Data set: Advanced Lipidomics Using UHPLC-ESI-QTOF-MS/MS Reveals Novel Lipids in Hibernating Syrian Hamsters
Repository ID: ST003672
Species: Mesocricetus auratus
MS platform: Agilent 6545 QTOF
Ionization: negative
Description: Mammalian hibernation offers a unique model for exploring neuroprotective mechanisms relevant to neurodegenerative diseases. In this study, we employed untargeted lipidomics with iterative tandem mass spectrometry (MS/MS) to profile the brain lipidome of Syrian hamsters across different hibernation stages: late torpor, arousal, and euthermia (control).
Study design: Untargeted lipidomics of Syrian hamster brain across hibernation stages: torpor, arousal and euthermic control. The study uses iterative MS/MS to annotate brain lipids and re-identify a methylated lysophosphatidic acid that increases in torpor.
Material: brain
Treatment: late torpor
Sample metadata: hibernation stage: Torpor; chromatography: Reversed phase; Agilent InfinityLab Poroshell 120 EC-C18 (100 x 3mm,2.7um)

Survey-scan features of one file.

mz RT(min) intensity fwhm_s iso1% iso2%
918.623 11.48 7.3e2 3 - -
784.518 11.48 7.3e2 4 - -
1010.861 11.48 7.1e2 2 - -
854.650 11.49 1.9e3 5 58 -
850.557 11.49 1.3e3 3 - -
677.492 11.49 1.1e3 4 - -
1068.588 11.49 7.0e2 5 - -
773.581 11.50 1.5e3 5 52 -
951.610 11.50 7.7e2 5 - -
1176.638 11.50 7.3e2 6 - -
866.650 11.51 2.7e3 4 53 -
525.466 11.51 1.8e3 4 42 -
887.499 11.51 1.6e3 9 50 -
783.515 11.51 1.5e3 8 - -
944.601 11.51 1.0e3 7 - -
1004.660 11.51 8.7e2 4 - -
871.620 11.51 8.4e2 9 - -
1026.605 11.51 8.4e2 9 - -
1122.582 11.51 7.7e2 4 - -
987.587 11.51 7.4e2 11 - -
882.544 11.51 7.1e2 4 - -
932.647 11.51 4.8e3 4 59 25
764.558 11.51 4.3e3 4 55 19
822.580 11.51 3.2e3 4 - -
922.658 11.51 2.3e3 5 55 -
800.541 11.51 1.4e3 6 57 -
1256.635 11.51 8.4e2 6 - -
940.622 11.51 8.3e2 7 - -
916.616 11.51 7.7e2 4 - -
1582.176 11.51 7.5e2 2 118 -
677.566 11.51 7.4e2 4 - -
535.342 11.51 6.9e2 3 - -
958.575 11.52 4.2e3 5 59 -
1070.639 11.52 2.3e3 4 71 -
1040.578 11.52 1.9e3 5 55 -
1032.609 11.52 8.5e2 4 - -
879.555 11.52 8.0e2 4 - -
1694.240 11.52 7.6e2 3 103 -
675.566 11.52 6.5e2 2 - -
269.247 11.53 4.0e3 413 - -
850.599 11.53 1.4e3 8 - -
950.605 11.53 1.2e3 9 - -
1013.623 11.53 1.1e3 5 - -
1634.229 11.53 1.1e3 4 100 -
986.584 11.53 9.2e2 6 - -
874.820 11.53 7.0e2 3 - -
381.245 11.53 6.7e2 4 - -
247.978 11.53 6.6e2 10 - -
1174.633 11.54 2.9e3 8 61 -
738.596 11.54 1.8e3 12 - -
905.661 11.54 1.5e3 5 - -
778.592 11.54 8.9e2 4 - -
969.503 11.54 8.7e2 8 - -
456.280 11.54 6.5e2 10 - -
519.278 11.55 2.0e3 26 - -
788.555 11.55 2.0e3 4 51 -
824.580 11.55 1.5e3 12 41 -
865.518 11.55 6.7e2 6 - -
818.574 11.56 4.8e3 3 49 -
901.577 11.56 7.3e2 3 - -
460.329 11.56 4.0e3 29 25 -
157.122 11.56 1.2e3 15 - -
405.284 11.56 9.6e2 31 - -
232.170 11.56 8.6e2 48 - -
1002.563 11.56 7.5e2 11 - -
799.593 11.57 2.8e3 4 56 -
954.639 11.57 2.7e3 6 66 -
470.300 11.57 2.0e3 12 - -
1036.639 11.57 1.2e3 8 - -
355.284 11.57 8.0e2 16 - -
520.353 11.57 8.0e2 17 - -
236.103 11.57 7.7e2 8 - -
1028.581 11.57 7.3e2 9 - -
306.217 11.57 7.3e2 10 - -
814.584 11.57 7.0e2 2 - -
453.284 11.57 7.0e2 13 - -
676.585 11.58 4.4e3 5 54 -
1018.638 11.58 4.4e3 4 58 23
936.635 11.58 3.8e3 4 66 -
857.648 11.58 3.4e3 4 - -
865.575 11.58 1.9e3 17 - -
870.675 11.58 1.6e3 3 - -
1100.641 11.58 1.5e3 4 63 -
1142.629 11.58 1.5e3 3 - -
1028.869 11.58 1.4e3 3 68 -
900.573 11.58 1.3e3 3 - -
1078.658 11.58 1.1e3 2 - -
857.599 11.58 9.2e2 3 - -
171.138 11.58 8.9e2 34 - -
221.153 11.58 8.1e2 15 - -
288.030 11.58 7.7e2 15 - -
420.303 11.58 7.2e2 12 - -
1518.190 11.59 3.8e3 3 86 46
900.692 11.59 3.5e3 4 49 22
1056.900 11.59 2.5e3 4 70 -
1064.836 11.59 2.1e3 4 66 -
223.022 11.59 1.8e3 20 - -
1078.852 11.59 1.7e3 4 65 -
1098.820 11.59 1.5e3 4 71 -
1084.804 11.59 1.1e3 2 72 -
242.176 11.59 1.0e3 41 - -
1112.836 11.59 8.8e2 3 - -
803.639 11.59 8.5e2 2 - -
679.558 11.59 8.3e2 3 - -
475.320 11.59 7.8e2 14 - -
1092.864 11.59 7.8e2 2 - -
1120.649 11.59 6.9e2 2 - -
1050.820 11.60 2.3e3 4 83 -
1024.040 11.60 2.0e3 63 - -
920.559 11.60 1.5e3 22 - -
899.688 11.60 1.2e3 4 - -
855.559 11.60 1.1e3 2 - -
802.513 11.60 1.1e3 3 - -
419.238 11.60 8.8e2 6 - -
912.642 11.61 4.5e3 7 57 -
990.562 11.61 3.7e3 4 51 21
958.628 11.61 2.1e3 4 78 -
880.647 11.61 2.1e3 11 46 -
369.300 11.61 2.0e3 34 - -
931.601 11.61 1.7e3 9 - -
797.560 11.61 1.5e3 8 - -
1044.653 11.61 1.3e3 2 - -
1544.205 11.61 1.2e3 3 86 -
270.251 11.61 1.0e3 26 - -
868.001 11.61 9.1e2 38 - -
926.708 11.61 8.5e2 2 - -
940.668 11.61 4.7e3 4 60 -
1054.644 11.61 2.2e3 3 62 -
383.315 11.61 1.9e3 44 - -
1022.672 11.61 1.7e3 10 80 -
1072.565 11.61 1.5e3 5 59 -
962.650 11.61 1.1e3 3 - -
666.579 11.61 8.2e2 3 - -
884.516 11.61 7.8e2 2 - -
602.527 11.62 5.3e3 4 38 33
884.662 11.62 3.3e3 5 50 -
1076.835 11.62 1.2e3 3 - -
102.974 11.62 1.0e3 22 - -
934.576 11.63 4.5e3 4 55 -
858.562 11.63 4.0e3 4 49 -
165.040 11.63 3.8e3 2 - -
566.550 11.63 3.3e3 4 51 -
240.060 11.63 2.3e3 2 - -
1016.578 11.63 2.2e3 5 55 -
297.046 11.63 1.9e3 4 - -
149.009 11.63 1.8e3 2 - -
966.632 11.63 1.5e3 4 73 -
906.678 11.63 1.5e3 4 - -
241.055 11.63 1.5e3 2 - -
898.670 11.63 1.4e3 4 - -
940.564 11.63 1.3e3 4 65 -
698.501 11.63 1.2e3 3 - -
938.600 11.63 1.2e3 4 85 -
1266.296 11.63 1.1e3 2 - -
1098.582 11.63 1.0e3 3 - -
1090.851 11.63 7.4e2 3 - -
898.623 11.64 5.3e3 3 43 -
737.592 11.64 3.1e3 13 - -
916.572 11.64 2.9e3 5 69 38
948.671 11.64 2.3e3 4 54 -
582.391 11.64 1.8e3 17 - -
948.633 11.64 1.5e3 3 - -
403.263 11.64 1.4e3 38 - -
850.822 11.64 1.2e3 3 - -
998.567 11.64 1.2e3 3 - -
485.259 11.64 8.7e2 7 - -
944.611 11.65 3.1e3 4 64 -
1008.656 11.65 2.6e3 4 60 -
565.519 11.65 1.9e3 52 - -
892.571 11.65 1.6e3 4 55 -
1030.641 11.65 1.6e3 4 72 -
396.315 11.65 1.5e3 12 - -
946.575 11.65 1.4e3 18 - -
830.633 11.65 1.2e3 3 - -
896.660 11.66 4.1e3 3 51 -
970.628 11.66 3.5e3 3 73 -
864.571 11.66 3.3e3 19 - -
1034.672 11.66 3.1e3 4 66 -
903.621 11.66 1.7e3 4 67 -
594.545 11.66 1.4e3 2 - -
410.407 11.66 9.6e2 14 - -
921.564 11.66 9.3e2 17 - -
1138.657 11.66 9.3e2 2 - -
822.563 11.66 2.3e3 3 - -
702.540 11.66 1.6e3 3 - -
938.706 11.66 1.5e3 3 - -
299.258 11.66 1.1e3 52 - -
1094.915 11.66 1.1e3 2 - -
883.612 11.66 1.1e3 2 - -
855.580 11.67 4.9e3 4 55 21
282.251 11.67 3.1e3 31 - -
934.664 11.67 3.0e3 7 67 -
1072.654 11.67 2.7e3 3 56 -
702.602 11.67 2.1e3 5 - -
879.650 11.67 1.8e3 2 - -
852.631 11.67 1.8e3 3 54 -
689.555 11.67 1.6e3 8 - -
866.584 11.67 1.2e3 18 - -
661.525 11.67 7.7e2 2 - -
395.313 11.68 5.1e3 17 - -
397.331 11.68 3.2e3 27 - -
441.261 11.68 3.2e3 26 - -
482.297 11.68 2.8e3 14 - -
764.559 11.68 2.2e3 3 56 -
1094.635 11.68 1.4e3 2 - -
639.520 11.68 1.3e3 3 - -
383.351 11.68 1.1e3 21 - -
1065.667 11.68 1.1e3 3 - -
710.564 11.68 7.7e2 20 - -
901.662 11.69 4.7e3 5 60 22
983.665 11.69 2.6e3 4 56 -
724.575 11.69 1.8e3 7 - -
499.274 11.69 1.7e3 44 - -
610.575 11.69 1.0e3 3 - -
878.645 11.69 1.0e3 3 - -
677.538 11.70 4.0e3 5 - -
673.572 11.70 2.9e3 4 45 -
411.347 11.70 2.6e3 30 35 -
876.570 11.70 1.7e3 4 - -
938.653 11.70 1.3e3 3 - -
676.546 11.70 8.5e2 5 - -
863.683 11.71 4.2e3 3 51 -
838.556 11.71 3.7e3 21 55 -
856.670 11.71 3.3e3 6 - -
827.623 11.71 3.2e3 6 44 -
704.574 11.71 2.2e3 12 69 -
966.685 11.71 2.0e3 3 52 -
945.687 11.71 1.8e3 3 - -
836.564 11.71 1.6e3 7 - -
487.254 11.71 1.6e3 29 - -
830.595 11.71 1.5e3 3 52 -
664.569 11.71 1.5e3 2 59 -
1040.906 11.71 1.4e3 2 - -
696.607 11.71 1.4e3 4 - -
839.641 11.71 1.2e3 2 - -
139.022 11.71 1.1e3 33 - -
947.579 11.71 1.0e3 15 - -
472.277 11.71 9.6e2 8 - -
956.621 11.71 9.4e2 2 - -
232.170 11.71 9.2e2 3 - -
341.268 11.71 9.0e2 41 - -
157.122 11.71 9.0e2 10 - -
288.029 11.71 8.9e2 5 - -
147.004 11.71 8.2e2 6 - -
888.586 11.71 4.8e3 4 52 -
578.550 11.71 3.9e3 4 43 -
981.665 11.71 3.8e3 2 27 -
689.541 11.71 2.5e3 3 47 -
691.552 11.71 2.3e3 13 - -
519.348 11.71 2.3e3 25 - -
158.974 11.71 2.2e3 13 - -
889.692 11.71 1.9e3 3 58 -
919.624 11.71 1.8e3 4 - -
269.211 11.71 1.6e3 76 - -
116.971 11.71 1.5e3 11 - -
862.822 11.71 1.4e3 2 - -
518.384 11.71 1.2e3 4 - -
143.991 11.71 1.1e3 12 - -
738.534 11.71 1.1e3 2 - -
1084.647 11.71 1.1e3 2 - -
710.502 11.71 9.8e2 2 - -
511.016 11.72 3.8e3 10 - -
425.362 11.72 3.5e3 42 - -
652.587 11.72 3.3e3 6 42 -
924.667 11.72 2.7e3 3 57 -
1002.646 11.72 2.6e3 3 58 -
447.269 11.72 1.7e3 14 - -
429.013 11.72 1.5e3 11 - -
675.022 11.72 1.4e3 9 - -
501.270 11.72 1.3e3 26 - -
1006.676 11.72 1.3e3 2 - -
309.172 11.72 1.2e3 30 - -
489.251 11.72 1.0e3 27 - -
655.561 11.72 9.1e2 5 - -
240.968 11.72 8.8e2 5 - -
914.631 11.72 8.2e2 3 - -
1126.638 11.72 8.2e2 2 - -
359.030 11.72 7.1e2 6 - -
608.561 11.73 4.0e3 3 49 -
703.572 11.73 3.4e3 13 - -
347.010 11.73 3.1e3 11 - -
582.370 11.73 3.1e3 7 46 -
668.583 11.73 2.8e3 3 59 -
722.554 11.73 1.4e3 3 - -
394.317 11.73 1.2e3 28 - -
130.943 11.73 1.2e3 5 - -
131.034 11.73 1.2e3 9 - -
663.521 11.73 1.1e3 16 - -
485.259 11.73 9.1e2 2 - -
305.022 11.74 5.0e3 12 - -
836.655 11.74 4.9e3 3 56 -
469.027 11.74 4.1e3 11 - -
521.274 11.74 3.8e3 18 38 -
671.556 11.74 3.4e3 3 57 -
443.258 11.74 3.1e3 12 37 33
1056.657 11.74 2.9e3 3 57 -
593.019 11.74 2.5e3 10 - -
644.539 11.74 2.1e3 3 - -
555.347 11.74 1.4e3 10 - -
653.498 11.74 1.1e3 16 - -
659.481 11.74 1.1e3 2 - -
529.273 11.74 1.1e3 11 - -
996.642 11.74 9.8e2 2 - -
441.032 11.74 9.5e2 7 - -
868.607 11.74 9.1e2 9 - -
1028.575 11.74 8.2e2 3 - -
455.277 11.75 3.7e3 13 38 44
796.582 11.75 3.4e3 4 49 -
467.409 11.75 2.7e3 5 - -
886.593 11.75 2.4e3 6 62 -
297.278 11.75 1.8e3 46 - -
757.582 11.75 1.4e3 3 - -
183.004 11.75 1.4e3 15 - -
442.264 11.75 1.2e3 18 - -
968.596 11.75 1.1e3 4 76 -
697.572 11.75 1.1e3 2 - -
366.269 11.75 8.7e2 9 - -
834.562 11.75 3.1e3 3 39 -
871.576 11.75 2.7e3 3 59 -
899.605 11.75 1.4e3 3 - -
633.364 11.75 1.3e3 11 - -
102.974 11.75 1.2e3 14 - -
916.567 11.75 1.2e3 2 - -
634.577 11.75 1.2e3 2 - -
398.334 11.75 1.2e3 18 - -
766.574 11.75 1.1e3 4 - -
759.498 11.75 9.0e2 11 - -
421.202 11.75 9.0e2 9 - -
393.170 11.75 8.8e2 5 - -
411.383 11.75 8.8e2 2 - -
828.655 11.76 3.7e3 3 63 -
116.928 11.76 2.5e3 16 - -
833.632 11.76 1.7e3 3 - -
877.564 11.76 7.9e2 2 - -
1106.586 11.77 5.3e3 3 50 21
794.649 11.77 4.6e3 3 50 -
836.535 11.77 3.5e3 3 50 -
887.699 11.77 2.9e3 3 - -
863.554 11.77 2.9e3 2 - -
936.674 11.77 2.3e3 4 52 -
1188.589 11.77 2.2e3 3 54 -
918.538 11.77 1.8e3 3 - -
732.305 11.77 1.6e3 4 - -
628.319 11.77 1.4e3 2 - -
132.922 11.77 1.2e3 18 - -
783.597 11.77 1.2e3 3 - -
792.326 11.77 1.1e3 3 - -
405.285 11.77 1.1e3 2 - -
926.616 11.77 1.0e3 2 - -
955.635 11.77 9.6e2 2 - -
353.205 11.77 7.9e2 2 - -
969.702 11.77 7.7e2 2 - -
650.301 11.78 2.8e3 4 35 -
897.590 11.78 2.6e3 3 52 -
699.478 11.78 2.4e3 25 57 -
565.438 11.78 2.0e3 4 38 -
814.307 11.78 1.8e3 3 - -
568.297 11.78 1.4e3 4 - -
958.565 11.78 1.2e3 2 - -
710.322 11.78 1.1e3 3 - -
527.306 11.78 7.9e2 3 - -
884.577 11.79 2.0e3 3 40 -
685.495 11.79 1.3e3 3 - -
440.381 11.79 1.2e3 8 - -
134.893 11.79 1.2e3 3 - -
419.238 11.79 1.1e3 8 - -
205.159 11.79 1.0e3 5 - -
171.138 11.79 8.8e2 4 - -
970.718 11.80 3.5e3 3 56 -
784.547 11.80 2.7e3 3 46 -
808.665 11.80 2.0e3 3 57 -
312.297 11.80 1.6e3 25 - -
119.923 11.80 1.6e3 14 - -
667.562 11.80 1.6e3 2 - -
829.584 11.80 1.4e3 9 - -
102.931 11.80 1.0e3 15 - -
325.310 11.80 2.4e3 26 - -
297.046 11.80 2.0e3 2 - -
149.008 11.80 1.8e3 2 - -
483.303 11.80 1.4e3 18 - -
944.698 11.80 1.2e3 5 - -
253.082 11.80 9.6e2 5 - -
602.342 11.80 7.9e2 5 - -
869.636 11.81 5.0e3 3 49 -
922.663 11.81 4.2e3 3 63 -
1056.571 11.81 4.0e3 2 - -
900.639 11.81 3.9e3 2 53 -
165.039 11.81 3.5e3 2 - -
703.507 11.81 3.4e3 2 - -
813.537 11.81 3.0e3 2 47 -
690.603 11.81 2.9e3 3 43 -
946.627 11.81 1.9e3 2 - -
758.571 11.81 1.7e3 2 - -
1516.211 11.82 2.2e3 2 113 -
722.637 11.82 1.5e3 3 - -
426.366 11.82 1.4e3 25 - -
306.218 11.82 1.2e3 6 - -
454.397 11.82 1.2e3 19 - -
784.585 11.82 9.0e2 2 - -
213.185 11.82 8.6e2 8 - -
